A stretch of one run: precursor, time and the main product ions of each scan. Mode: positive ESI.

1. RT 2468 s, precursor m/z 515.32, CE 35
(497.32,58.40);
(461.07,55.81);
(453.27,90.92);
(437.33,34.20);
(359.10,19.43);
(357.48,43.65);
(317.36,37.08);
(305.11,40.01);
(256.90,68.36);
(181.23,100.00)

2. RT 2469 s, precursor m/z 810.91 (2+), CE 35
(1222.52,4.52);
(1221.54,9.05);
(1165.61,9.97);
(1164.57,19.08);
(1065.55,6.89);
(794.00,5.29);
(793.15,3.66);
(788.93,4.23);
(788.03,17.47);
(737.45,8.91);
(736.59,100.00);
(728.09,4.51);
(723.08,9.35);
(722.37,6.84);
(680.98,5.29);
(680.09,50.44);
(666.63,6.29);
(665.85,9.06)

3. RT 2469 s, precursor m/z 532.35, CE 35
(515.43,4.19);
(514.73,5.47);
(497.25,96.34);
(423.16,65.67);
(422.30,3.48);
(405.22,100.00);
(387.29,72.41);
(369.38,40.97);
(359.36,5.06);
(357.20,3.90);
(353.20,10.84);
(351.35,12.57);
(333.33,4.00);
(295.16,3.55);
(291.27,5.11);
(289.28,5.53);
(235.18,3.90);
(195.10,3.40)

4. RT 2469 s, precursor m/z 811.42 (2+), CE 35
(1222.58,9.17);
(1221.44,3.90);
(1166.61,6.74);
(1165.57,18.88);
(1164.50,8.94);
(1066.55,7.14);
(802.04,7.71);
(794.14,6.20);
(793.29,5.83);
(788.47,30.69);
(737.49,37.72);
(736.79,100.00);
(728.04,6.38);
(722.99,14.34);
(681.01,12.90);
(680.23,51.71);
(666.97,4.67);
(666.27,14.97)

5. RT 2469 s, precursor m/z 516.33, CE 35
(499.26,36.96);
(498.25,100.00);
(494.29,25.56);
(485.41,62.26);
(472.21,50.10);
(457.45,21.24);
(438.49,17.72);
(424.35,33.64);
(406.58,22.28);
(372.27,19.96);
(370.33,15.97);
(364.59,29.66);
(354.48,17.57);
(330.53,27.42);
(288.43,32.52);
(268.22,23.30);
(206.36,13.94);
(184.33,27.12)

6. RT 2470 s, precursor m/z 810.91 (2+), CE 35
(1222.57,4.46);
(1221.54,5.89);
(1165.66,9.93);
(1164.53,17.49);
(1066.51,3.76);
(1065.45,7.39);
(994.46,3.70);
(801.73,4.25);
(793.60,9.80);
(788.92,3.67);
(788.08,17.96);
(737.50,10.53);
(736.56,100.00);
(727.69,4.74);
(722.64,11.99);
(680.49,24.48);
(679.86,29.39);
(666.07,11.60)

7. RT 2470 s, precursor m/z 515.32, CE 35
(497.23,100.00);
(495.26,48.66);
(491.25,27.83);
(488.50,33.13);
(479.48,18.82);
(461.14,13.02);
(449.45,17.81);
(443.14,11.11);
(431.40,20.67);
(424.88,13.68);
(423.26,80.81);
(419.45,12.47);
(405.61,58.11);
(351.41,31.86);
(328.00,23.13);
(290.46,58.89);
(279.17,10.46);
(178.19,20.48)

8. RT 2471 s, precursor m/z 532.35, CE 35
(497.25,100.00);
(423.20,66.02);
(405.31,91.80);
(392.45,2.86);
(387.31,51.66);
(369.32,45.90);
(353.30,2.93);
(351.23,7.62);
(341.29,4.45);
(335.41,6.26);
(323.44,4.77);
(318.94,4.60);
(317.39,4.29);
(313.46,5.44);
(303.27,4.54);
(295.14,6.59);
(289.25,3.91);
(277.31,5.26)

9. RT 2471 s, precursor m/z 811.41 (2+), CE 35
(1222.59,7.20);
(1221.57,5.95);
(1165.57,16.10);
(1164.62,14.05);
(1066.54,7.66);
(1065.40,4.64);
(801.78,6.82);
(793.63,8.74);
(789.14,4.64);
(788.26,20.47);
(737.97,4.87);
(737.00,100.00);
(736.33,27.88);
(722.69,13.54);
(681.03,15.93);
(680.19,44.97);
(666.55,12.18);
(665.85,5.26)

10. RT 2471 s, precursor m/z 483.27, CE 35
(469.29,13.35);
(466.43,31.74);
(465.07,100.00);
(442.32,30.42);
(421.43,12.74);
(408.67,25.24);
(383.49,60.99);
(349.25,9.77);
(311.16,41.28);
(262.13,11.26);
(251.16,98.93);
(239.25,25.49);
(235.33,9.25);
(207.01,15.65);
(204.96,24.95);
(171.35,23.54)

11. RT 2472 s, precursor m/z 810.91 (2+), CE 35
(1222.60,5.46);
(1221.66,6.03);
(1165.58,8.27);
(1164.60,18.36);
(1066.40,3.32);
(1065.49,6.26);
(801.54,5.97);
(794.22,3.01);
(793.21,11.20);
(788.11,18.69);
(737.53,8.74);
(736.58,100.00);
(727.72,4.46);
(723.16,6.38);
(722.47,8.25);
(681.08,6.47);
(680.05,48.88);
(666.10,9.96)

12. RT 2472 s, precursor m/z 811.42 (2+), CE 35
(1222.65,3.57);
(1221.69,5.82);
(1166.68,3.94);
(1165.57,16.14);
(1164.60,10.19);
(1066.47,6.03);
(1065.50,5.51);
(793.70,8.04);
(788.82,16.75);
(788.05,5.49);
(737.55,26.66);
(736.78,100.00);
(727.74,4.08);
(723.21,10.39);
(722.55,5.91);
(680.53,41.75);
(679.81,13.05);
(666.57,13.09)

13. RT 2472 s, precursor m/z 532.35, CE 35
(515.09,11.49);
(497.15,94.14);
(423.16,80.52);
(405.27,100.00);
(387.31,50.59);
(369.33,53.08);
(353.33,4.31);
(351.32,14.39);
(345.15,7.57);
(341.34,6.29);
(333.23,4.24);
(327.30,7.60);
(315.42,4.52);
(309.30,5.66);
(303.46,4.80);
(291.58,5.02);
(289.32,8.62);
(277.21,11.22)

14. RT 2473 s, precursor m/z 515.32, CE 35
(515.28,27.73);
(501.91,100.00);
(496.89,32.98);
(486.56,24.80);
(461.57,20.79);
(436.12,22.61);
(423.28,23.29);
(387.17,30.27);
(371.55,42.77);
(257.43,22.92);
(229.98,37.92)

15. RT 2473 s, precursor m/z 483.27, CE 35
(466.29,74.51);
(465.48,82.32);
(451.65,47.75);
(447.73,77.83);
(439.58,40.23);
(437.21,78.12);
(433.25,48.85);
(426.51,33.25);
(397.11,39.65);
(396.37,49.56);
(373.96,35.28);
(335.38,28.56);
(333.32,100.00);
(304.33,47.44);
(253.18,53.32);
(239.11,58.79);
(199.33,46.07);
(184.15,24.29)

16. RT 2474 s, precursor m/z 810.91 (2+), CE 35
(1222.62,3.37);
(1221.62,9.09);
(1165.65,9.88);
(1164.53,14.75);
(1066.36,4.43);
(1065.50,7.23);
(994.48,4.45);
(801.78,5.13);
(793.60,4.46);
(792.75,2.72);
(788.97,3.31);
(788.15,19.46);
(737.45,9.17);
(736.59,100.00);
(722.65,12.84);
(680.93,4.32);
(680.03,46.36);
(666.06,10.22)

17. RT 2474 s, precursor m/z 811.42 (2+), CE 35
(1222.60,7.53);
(1221.56,5.15);
(1165.56,16.61);
(1164.52,12.99);
(1066.51,6.31);
(1065.50,5.81);
(801.92,8.40);
(794.08,6.13);
(793.28,6.50);
(789.06,7.86);
(788.23,18.43);
(737.05,100.00);
(736.29,41.16);
(727.89,5.31);
(722.72,11.08);
(680.96,14.54);
(680.18,52.34);
(666.18,12.93)

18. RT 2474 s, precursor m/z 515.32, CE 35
(514.94,16.78);
(497.15,100.00);
(450.07,45.04);
(448.41,7.28);
(437.40,10.61);
(423.44,38.65);
(405.12,7.59);
(389.68,19.31);
(387.49,7.60);
(353.48,7.64);
(313.11,5.40);
(303.20,6.14);
(295.22,25.02);
(279.18,13.68);
(261.30,10.53);
(257.36,12.09);
(185.17,8.81)

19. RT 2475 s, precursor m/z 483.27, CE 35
(474.68,21.83);
(466.33,25.49);
(465.30,100.00);
(445.38,7.38);
(422.41,6.58);
(408.89,11.77);
(407.41,14.67);
(404.69,12.09);
(398.20,30.62);
(395.23,9.87);
(371.56,11.35);
(351.17,18.37);
(335.21,16.10);
(323.36,8.95);
(311.31,4.23);
(304.98,10.17);
(184.21,14.93);
(167.05,16.44)

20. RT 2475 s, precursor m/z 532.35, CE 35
(515.25,8.23);
(514.60,10.89);
(501.46,8.78);
(497.17,100.00);
(460.24,9.34);
(423.25,74.76);
(405.32,95.07);
(387.41,78.91);
(369.26,33.45);
(363.22,7.35);
(353.42,6.12);
(351.39,29.57);
(345.18,10.41);
(333.31,11.51);
(313.17,5.12);
(303.46,5.12);
(173.28,9.20);
(159.26,7.82)

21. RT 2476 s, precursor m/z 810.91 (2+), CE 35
(1222.61,2.71);
(1221.61,5.52);
(1165.55,8.77);
(1164.53,19.06);
(1066.62,2.76);
(1065.51,6.40);
(994.59,3.71);
(802.19,2.85);
(794.04,4.60);
(793.31,8.25);
(788.16,19.75);
(737.49,7.15);
(736.62,100.00);
(727.73,4.28);
(722.69,14.14);
(680.49,24.80);
(679.80,30.59);
(666.10,14.79)

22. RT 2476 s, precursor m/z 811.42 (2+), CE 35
(1222.58,5.33);
(1221.61,7.48);
(1165.59,17.35);
(1164.57,22.03);
(1066.46,7.70);
(1065.45,7.31);
(801.82,13.07);
(794.13,6.46);
(793.18,10.62);
(788.99,7.65);
(788.13,27.81);
(737.08,100.00);
(736.33,69.24);
(728.05,5.11);
(722.74,16.93);
(681.07,12.41);
(680.15,71.92);
(666.14,17.75)

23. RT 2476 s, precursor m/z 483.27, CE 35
(482.96,11.40);
(475.48,48.97);
(466.41,37.55);
(465.47,100.00);
(464.51,34.40);
(451.12,13.00);
(442.08,9.63);
(421.39,9.82);
(417.77,9.50);
(409.44,21.03);
(385.58,31.54);
(372.43,18.55);
(334.74,9.31);
(333.24,15.43);
(311.16,44.68);
(241.30,9.81);
(185.18,14.48);
(184.04,36.28)

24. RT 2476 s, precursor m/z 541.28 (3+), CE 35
(737.46,5.22);
(736.80,100.00);
(680.16,4.41);
(583.14,2.61);
(525.89,4.72);
(509.87,9.14);
(498.38,2.24);
(497.73,2.19);
(491.54,14.65)

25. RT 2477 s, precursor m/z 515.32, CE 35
(500.03,46.61);
(498.98,27.54);
(497.61,26.46);
(473.75,54.25);
(459.77,87.84);
(422.94,69.29);
(418.84,31.30);
(405.42,59.62);
(367.59,100.00);
(353.65,69.04);
(328.04,45.63);
(320.50,76.51);
(311.01,20.23);
(285.07,48.51);
(283.26,44.46);
(279.11,60.60);
(173.26,17.88);
(155.17,46.92)

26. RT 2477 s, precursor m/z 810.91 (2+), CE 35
(1222.61,9.39);
(1221.57,7.61);
(1165.55,14.34);
(1164.55,26.81);
(1066.58,5.51);
(1065.44,13.24);
(994.45,5.75);
(793.43,15.19);
(789.05,5.28);
(788.14,31.30);
(737.04,75.10);
(736.39,100.00);
(727.63,5.90);
(722.73,24.26);
(680.94,8.72);
(680.04,74.76);
(666.54,10.88);
(665.85,12.21)

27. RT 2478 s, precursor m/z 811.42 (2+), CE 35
(1222.57,5.87);
(1221.59,5.27);
(1165.59,11.76);
(1164.56,16.78);
(1066.54,5.30);
(1065.52,6.58);
(801.79,7.71);
(794.04,5.98);
(793.25,5.28);
(789.05,5.06);
(788.20,18.64);
(737.57,25.17);
(736.64,100.00);
(727.64,5.03);
(723.16,13.21);
(680.93,13.05);
(680.13,49.34);
(666.12,11.82)

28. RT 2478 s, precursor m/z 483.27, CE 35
(466.07,12.23);
(465.35,100.00);
(464.67,13.24);
(447.28,23.14);
(438.27,3.20);
(405.04,7.59);
(349.36,7.64);
(346.48,3.57);
(343.07,8.36);
(335.21,6.74);
(332.36,8.66);
(307.33,2.98);
(305.90,6.33);
(305.16,16.39);
(283.47,3.96);
(215.80,3.81);
(184.22,9.91);
(159.06,4.89)

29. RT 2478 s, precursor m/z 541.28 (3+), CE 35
(736.88,100.00);
(680.48,5.35);
(525.90,7.43);
(510.02,8.00);
(498.12,4.05);
(491.60,14.37)

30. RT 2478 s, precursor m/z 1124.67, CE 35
(1106.68,26.56);
(1105.67,23.99);
(1096.73,4.24);
(1095.68,3.68);
(1066.60,98.83);
(1065.66,100.00);
(1038.63,4.07);
(1037.65,2.57);
(995.65,6.96);
(994.63,7.73);
(864.50,2.04);
(863.49,2.95)

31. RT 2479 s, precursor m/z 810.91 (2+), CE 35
(1222.62,6.49);
(1221.48,10.50);
(1165.68,15.86);
(1164.58,30.91);
(1065.47,12.74);
(994.45,7.71);
(801.74,9.85);
(793.82,7.28);
(793.12,4.76);
(788.19,29.49);
(737.00,78.86);
(736.38,100.00);
(727.79,9.09);
(723.54,4.64);
(722.63,18.71);
(681.12,8.16);
(680.10,83.30);
(666.09,23.60)

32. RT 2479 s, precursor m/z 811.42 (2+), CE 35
(1222.58,7.71);
(1221.65,4.37);
(1166.61,5.27);
(1165.50,12.01);
(1164.54,10.57);
(1066.45,7.67);
(1065.54,5.80);
(801.93,5.40);
(793.61,9.70);
(789.07,6.52);
(788.31,18.29);
(737.43,25.29);
(736.71,100.00);
(727.99,4.61);
(723.18,12.87);
(681.02,16.53);
(680.18,43.46);
(666.17,15.03)

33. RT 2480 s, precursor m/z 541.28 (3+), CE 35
(737.45,7.21);
(736.66,100.00);
(680.45,3.42);
(679.77,2.48);
(626.36,2.19);
(583.06,2.91);
(525.50,5.44);
(509.84,7.53);
(497.76,3.24);
(491.53,13.32);
(482.16,2.20)

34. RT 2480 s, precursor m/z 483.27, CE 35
(473.66,8.97);
(466.45,15.03);
(465.35,100.00);
(464.36,34.94);
(423.52,6.92);
(409.46,10.99);
(402.04,4.28);
(396.43,13.11);
(387.46,4.70);
(360.26,7.07);
(343.50,7.45);
(341.22,11.26);
(335.55,6.46);
(307.22,18.79);
(294.52,9.80);
(272.43,3.68);
(261.07,6.09);
(184.18,11.38)

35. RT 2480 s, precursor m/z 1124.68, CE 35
(1106.72,22.45);
(1105.83,12.57);
(1096.83,3.00);
(1066.67,100.00);
(1065.72,46.61);
(1038.71,3.46);
(995.66,6.15);
(994.64,3.63)

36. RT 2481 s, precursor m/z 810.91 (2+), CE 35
(1222.58,5.28);
(1221.68,5.84);
(1165.52,10.07);
(1164.51,19.37);
(1065.46,8.04);
(994.58,4.46);
(801.82,7.11);
(793.18,7.45);
(788.51,15.95);
(787.82,13.51);
(737.43,13.46);
(736.60,100.00);
(727.74,7.11);
(723.09,5.93);
(722.34,5.47);
(680.93,4.80);
(680.09,50.73);
(666.13,15.10)

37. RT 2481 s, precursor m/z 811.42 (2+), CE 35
(1222.65,6.00);
(1221.56,5.76);
(1166.62,4.26);
(1165.60,13.77);
(1164.54,14.04);
(1066.59,5.04);
(1065.49,7.81);
(801.91,8.03);
(793.30,8.89);
(789.07,5.97);
(788.19,16.35);
(737.57,16.05);
(736.66,100.00);
(727.95,5.79);
(722.71,11.73);
(680.50,36.55);
(679.82,23.08);
(666.15,10.72)

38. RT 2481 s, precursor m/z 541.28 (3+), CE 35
(736.91,100.00);
(680.30,5.16);
(583.01,2.48);
(526.04,4.50);
(509.94,8.14);
(498.43,2.10);
(497.78,2.14);
(491.60,13.38)

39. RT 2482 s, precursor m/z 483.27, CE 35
(466.11,5.88);
(465.32,100.00);
(464.44,31.47);
(456.37,16.20);
(455.45,14.58);
(447.05,4.55);
(437.81,7.37);
(421.38,7.08);
(408.87,3.15);
(407.55,2.31);
(324.48,3.02);
(299.96,4.55);
(283.28,12.87);
(227.08,2.60);
(219.37,3.42);
(213.11,9.34);
(185.23,3.71);
(184.21,37.06)

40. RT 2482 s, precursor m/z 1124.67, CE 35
(1106.68,26.29);
(1105.65,18.42);
(1096.72,3.71);
(1095.64,2.56);
(1066.60,100.00);
(1065.67,75.83);
(1038.63,3.26);
(1037.66,2.74);
(995.70,9.16);
(994.63,7.10);
(863.49,2.30)

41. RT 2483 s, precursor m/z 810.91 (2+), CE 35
(1222.60,7.07);
(1221.48,14.51);
(1165.70,16.72);
(1164.61,23.27);
(1066.57,7.22);
(1065.46,13.68);
(994.43,6.66);
(801.71,6.12);
(793.33,12.81);
(788.10,32.42);
(737.04,90.58);
(736.37,100.00);
(723.48,4.59);
(722.68,18.92);
(680.96,13.39);
(680.06,75.54);
(666.07,23.84);
(308.23,4.32)

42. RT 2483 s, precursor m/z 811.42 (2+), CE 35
(1222.44,7.97);
(1166.55,6.19);
(1165.56,17.98);
(1164.61,13.09);
(1066.55,7.64);
(1065.46,5.44);
(995.48,5.05);
(801.94,6.58);
(793.67,12.71);
(789.02,5.14);
(788.29,16.61);
(737.96,6.77);
(737.11,100.00);
(736.45,47.90);
(723.14,8.70);
(680.97,16.87);
(680.26,55.37);
(666.29,18.58)

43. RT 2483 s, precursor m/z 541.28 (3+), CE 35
(737.44,7.41);
(736.75,100.00);
(680.22,6.66);
(583.09,2.87);
(525.95,4.76);
(509.86,10.06);
(498.21,4.16);
(491.46,10.84)

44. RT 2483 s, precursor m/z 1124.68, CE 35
(1106.68,30.57);
(1105.66,12.22);
(1096.72,3.29);
(1095.65,2.49);
(1067.53,2.70);
(1066.69,100.00);
(1065.80,71.04);
(1038.64,4.57);
(1037.64,2.88);
(995.60,8.06);
(994.64,3.71);
(864.58,2.24)

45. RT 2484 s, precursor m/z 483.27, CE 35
(465.26,100.00);
(464.42,43.31);
(442.10,9.90);
(438.37,2.57);
(437.20,2.67);
(379.24,16.25);
(369.41,2.92);
(352.11,2.18);
(321.51,3.81);
(311.27,3.09);
(307.44,2.69);
(283.26,7.51);
(279.33,3.14);
(258.26,2.49);
(228.35,2.18);
(220.18,6.61);
(185.24,2.31);
(184.04,39.48)

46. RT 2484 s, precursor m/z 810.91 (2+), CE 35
(1222.64,4.95);
(1221.57,6.57);
(1165.57,8.17);
(1164.56,15.30);
(1066.47,3.74);
(1065.48,6.40);
(994.43,5.00);
(793.15,7.43);
(788.64,9.45);
(787.94,11.62);
(737.42,8.87);
(736.57,100.00);
(727.66,4.39);
(723.21,6.56);
(722.42,7.73);
(680.56,23.14);
(679.87,26.90);
(666.08,12.29)

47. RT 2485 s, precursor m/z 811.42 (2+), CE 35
(1222.64,5.63);
(1221.59,4.93);
(1166.50,4.07);
(1165.55,14.23);
(1164.53,11.10);
(1066.58,5.07);
(1065.45,5.64);
(802.01,7.65);
(794.15,5.72);
(793.41,6.52);
(788.31,19.82);
(737.54,22.84);
(736.72,100.00);
(727.80,3.53);
(722.70,10.84);
(680.59,45.36);
(679.83,16.05);
(666.25,12.15)

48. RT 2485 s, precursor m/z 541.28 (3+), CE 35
(737.42,9.41);
(736.67,100.00);
(680.23,4.24);
(525.94,4.70);
(509.82,9.34);
(497.87,2.96);
(491.58,11.51)

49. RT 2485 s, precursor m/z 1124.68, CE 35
(1106.63,26.10);
(1105.62,20.79);
(1096.63,3.41);
(1095.62,2.98);
(1066.61,100.00);
(1065.61,86.82);
(1038.64,3.01);
(1037.60,3.63);
(995.60,7.50);
(994.59,7.08);
(863.53,2.14)

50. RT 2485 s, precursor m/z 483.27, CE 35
(465.37,100.00);
(464.14,17.14);
(450.63,6.61);
(447.42,6.35);
(441.99,10.43);
(437.65,10.25);
(429.24,13.55);
(405.28,6.62);
(349.41,8.36);
(335.33,22.50);
(273.56,10.79);
(253.24,12.59);
(252.28,8.06);
(244.98,9.31);
(241.04,6.62);
(232.06,7.07);
(195.28,8.62);
(184.06,33.94)

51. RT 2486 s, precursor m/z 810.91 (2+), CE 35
(1222.60,6.39);
(1221.56,13.53);
(1165.53,15.01);
(1164.55,31.30);
(1066.56,5.53);
(1065.51,11.55);
(994.45,4.96);
(794.03,5.28);
(793.21,18.97);
(788.12,30.62);
(736.98,81.49);
(736.30,100.00);
(727.74,7.76);
(723.15,11.01);
(722.44,13.35);
(681.02,6.77);
(680.07,74.51);
(666.03,24.30)

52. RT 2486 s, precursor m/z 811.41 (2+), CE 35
(1222.62,10.00);
(1166.62,7.22);
(1165.58,27.56);
(1164.46,7.62);
(1067.62,4.43);
(1066.59,7.90);
(1065.71,9.11);
(802.39,4.60);
(793.63,13.62);
(789.51,3.83);
(788.54,25.73);
(737.55,48.29);
(736.77,100.00);
(723.04,21.57);
(681.04,19.62);
(680.23,55.66);
(666.33,18.96);
(308.29,3.51)

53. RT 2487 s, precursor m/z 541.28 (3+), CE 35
(737.42,16.33);
(736.75,100.00);
(680.34,4.94);
(583.07,3.12);
(525.86,6.29);
(509.96,8.91);
(497.99,4.64);
(491.63,15.08)

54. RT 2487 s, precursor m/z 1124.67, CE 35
(1106.69,25.39);
(1105.69,12.37);
(1096.69,3.32);
(1066.64,100.00);
(1065.67,53.56);
(1038.68,3.70);
(995.71,6.14);
(994.66,4.48);
(864.60,2.10)

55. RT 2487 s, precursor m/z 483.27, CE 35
(475.40,13.27);
(474.16,7.26);
(465.38,100.00);
(464.04,10.78);
(447.30,8.62);
(442.04,5.50);
(435.36,5.43);
(411.22,8.23);
(378.17,8.83);
(373.34,8.80);
(335.51,6.12);
(316.14,5.14);
(311.26,6.36);
(289.36,9.50);
(277.38,7.45);
(276.26,10.29);
(184.04,36.16);
(153.53,17.14)

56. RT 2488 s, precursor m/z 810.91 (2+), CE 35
(1222.66,3.17);
(1221.61,5.64);
(1165.54,9.04);
(1164.58,16.42);
(1066.40,3.66);
(1065.54,8.72);
(994.50,5.31);
(793.34,9.10);
(789.01,2.74);
(788.07,17.53);
(736.67,100.00);
(727.74,3.94);
(723.09,5.52);
(722.32,8.30);
(681.02,3.20);
(680.04,44.58);
(666.17,12.08);
(308.26,2.31)

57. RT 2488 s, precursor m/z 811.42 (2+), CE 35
(1222.51,6.34);
(1166.71,5.66);
(1165.60,15.82);
(1164.59,11.76);
(1066.42,5.45);
(1065.43,5.37);
(802.01,5.87);
(793.64,9.19);
(789.06,8.64);
(788.24,13.57);
(737.53,20.85);
(736.77,100.00);
(728.14,4.69);
(723.50,6.48);
(722.72,12.85);
(680.53,40.65);
(679.85,15.94);
(666.13,10.35)

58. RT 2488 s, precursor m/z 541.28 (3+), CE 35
(737.41,8.41);
(736.69,100.00);
(680.51,4.28);
(583.00,2.17);
(525.75,6.20);
(509.90,15.27);
(497.80,4.78);
(491.56,15.06)

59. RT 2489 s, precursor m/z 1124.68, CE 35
(1106.66,24.08);
(1105.66,21.61);
(1096.70,3.59);
(1095.66,3.78);
(1066.64,100.00);
(1065.66,95.41);
(1038.64,2.83);
(1037.81,3.36);
(995.72,6.85);
(994.63,8.18);
(864.63,2.57);
(863.49,2.18)

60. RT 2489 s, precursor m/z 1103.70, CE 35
(1085.67,52.73);
(1084.91,14.09);
(1045.47,23.34);
(1044.52,10.28);
(972.38,10.53);
(894.55,8.52);
(893.46,11.54);
(892.51,8.35);
(667.33,73.10);
(666.31,100.00);
(665.25,44.34);
(649.42,20.03);
(648.34,28.00);
(647.32,12.72);
(608.41,11.46);
(487.26,10.49);
(486.30,21.03);
(485.29,9.56)

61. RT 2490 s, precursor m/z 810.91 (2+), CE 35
(1222.62,5.50);
(1221.54,8.17);
(1165.57,14.25);
(1164.52,24.94);
(1066.52,5.84);
(1065.47,13.37);
(994.40,7.37);
(801.68,3.60);
(793.35,14.00);
(789.04,5.99);
(788.07,27.08);
(737.00,75.00);
(736.39,100.00);
(728.00,4.92);
(722.64,15.91);
(681.05,7.37);
(680.07,72.36);
(666.06,21.06)

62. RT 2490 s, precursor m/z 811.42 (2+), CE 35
(1222.54,7.54);
(1221.48,4.32);
(1166.56,7.54);
(1165.60,15.71);
(1164.72,14.48);
(1066.47,6.73);
(794.23,5.08);
(793.38,6.35);
(789.04,5.52);
(788.31,15.70);
(737.48,37.21);
(736.76,100.00);
(728.27,3.92);
(723.15,12.24);
(722.52,5.95);
(680.58,43.85);
(679.97,24.50);
(666.15,13.00)

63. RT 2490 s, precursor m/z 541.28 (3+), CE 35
(737.48,12.36);
(736.78,100.00);
(680.29,5.16);
(583.14,2.66);
(526.00,4.88);
(509.95,12.63);
(498.13,3.00);
(491.63,15.26)

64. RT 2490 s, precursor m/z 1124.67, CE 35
(1106.71,24.23);
(1105.70,14.83);
(1096.70,3.57);
(1095.73,2.23);
(1066.67,100.00);
(1065.71,61.91);
(1038.68,3.85);
(1037.80,2.39);
(995.64,6.11);
(994.63,5.39)

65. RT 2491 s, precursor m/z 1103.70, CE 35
(1085.69,65.72);
(1084.67,7.64);
(1045.59,30.57);
(1044.96,8.74);
(990.57,7.24);
(894.45,9.13);
(893.45,18.53);
(667.29,85.74);
(666.33,100.00);
(665.28,28.37);
(649.34,18.31);
(648.33,31.10);
(647.27,10.88);
(608.34,14.16);
(487.34,12.83);
(486.41,17.31);
(485.43,7.73);
(339.18,9.88)

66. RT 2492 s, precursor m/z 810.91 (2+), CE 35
(1222.64,3.71);
(1221.60,6.42);
(1165.49,11.23);
(1164.51,17.72);
(1066.53,4.59);
(1065.48,6.86);
(994.59,5.32);
(793.64,6.45);
(788.09,17.64);
(737.43,12.50);
(736.59,100.00);
(727.61,3.82);
(723.15,7.20);
(722.35,9.11);
(680.97,6.44);
(680.07,55.27);
(666.51,5.76);
(665.83,9.42)

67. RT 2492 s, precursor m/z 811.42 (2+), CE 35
(1222.59,6.01);
(1221.88,4.08);
(1166.64,4.69);
(1165.59,16.42);
(1164.58,8.74);
(1066.58,5.56);
(1065.60,4.26);
(802.09,5.00);
(793.93,7.13);
(788.47,21.79);
(737.53,27.08);
(736.83,100.00);
(727.87,3.53);
(723.18,13.90);
(722.51,3.98);
(680.96,11.74);
(680.19,47.66);
(666.57,12.27)

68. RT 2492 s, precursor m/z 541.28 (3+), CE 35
(737.40,13.31);
(736.77,100.00);
(680.22,5.27);
(583.15,2.87);
(525.75,6.29);
(509.95,9.02);
(497.99,3.71);
(491.58,11.59)

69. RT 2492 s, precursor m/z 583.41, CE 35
(565.44,17.88);
(547.44,4.44);
(491.37,100.00);
(477.34,6.60);
(443.38,2.25);
(425.45,12.94);
(399.34,5.76);
(385.27,4.00);
(377.32,5.80);
(375.30,2.52);
(364.43,3.61);
(357.44,2.47);
(287.30,3.21);
(275.29,2.96);
(265.19,2.36);
(247.00,4.24);
(223.31,2.42);
(221.16,16.43)

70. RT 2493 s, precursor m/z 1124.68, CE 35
(1106.70,25.98);
(1105.82,14.71);
(1096.76,4.12);
(1067.65,2.79);
(1066.68,100.00);
(1065.79,75.93);
(1038.59,4.79);
(1037.64,2.05);
(995.63,7.08);
(994.61,5.30);
(864.47,2.66);
(863.49,2.11)

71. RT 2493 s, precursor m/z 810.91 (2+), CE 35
(1222.58,5.23);
(1221.50,7.68);
(1165.58,9.93);
(1164.57,16.75);
(1066.40,3.63);
(1065.38,7.03);
(994.47,3.69);
(794.04,5.23);
(793.13,9.42);
(788.15,16.32);
(737.48,13.78);
(736.58,100.00);
(727.66,5.06);
(722.69,12.10);
(681.03,4.44);
(680.08,45.80);
(666.54,5.59);
(665.80,9.16)

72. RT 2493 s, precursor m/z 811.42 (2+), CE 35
(1222.66,8.40);
(1221.47,4.55);
(1166.61,4.97);
(1165.57,14.83);
(1164.56,12.47);
(1066.47,5.97);
(1065.52,7.31);
(801.71,4.19);
(794.08,6.92);
(793.26,7.87);
(788.48,25.54);
(737.07,100.00);
(736.30,37.35);
(723.45,4.45);
(722.73,14.70);
(681.03,14.56);
(680.18,48.97);
(666.15,11.10)

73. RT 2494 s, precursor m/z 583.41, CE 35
(565.42,16.94);
(491.38,100.00);
(477.47,6.95);
(425.42,10.86);
(399.37,5.91);
(389.28,2.43);
(385.44,4.35);
(377.33,2.91);
(375.27,2.38);
(364.28,3.74);
(359.31,2.23);
(263.20,2.24);
(249.32,2.48);
(247.15,3.47);
(223.23,4.20);
(221.30,13.15);
(209.23,3.08);
(207.24,3.49)

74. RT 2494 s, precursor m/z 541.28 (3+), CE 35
(737.44,5.58);
(736.75,100.00);
(680.25,5.42);
(626.36,2.06);
(583.05,3.00);
(526.08,5.26);
(509.85,9.70);
(498.06,4.45);
(491.57,13.26);
(482.43,2.49)

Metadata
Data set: Comparison of leaf metabolites among spinach varieties 2
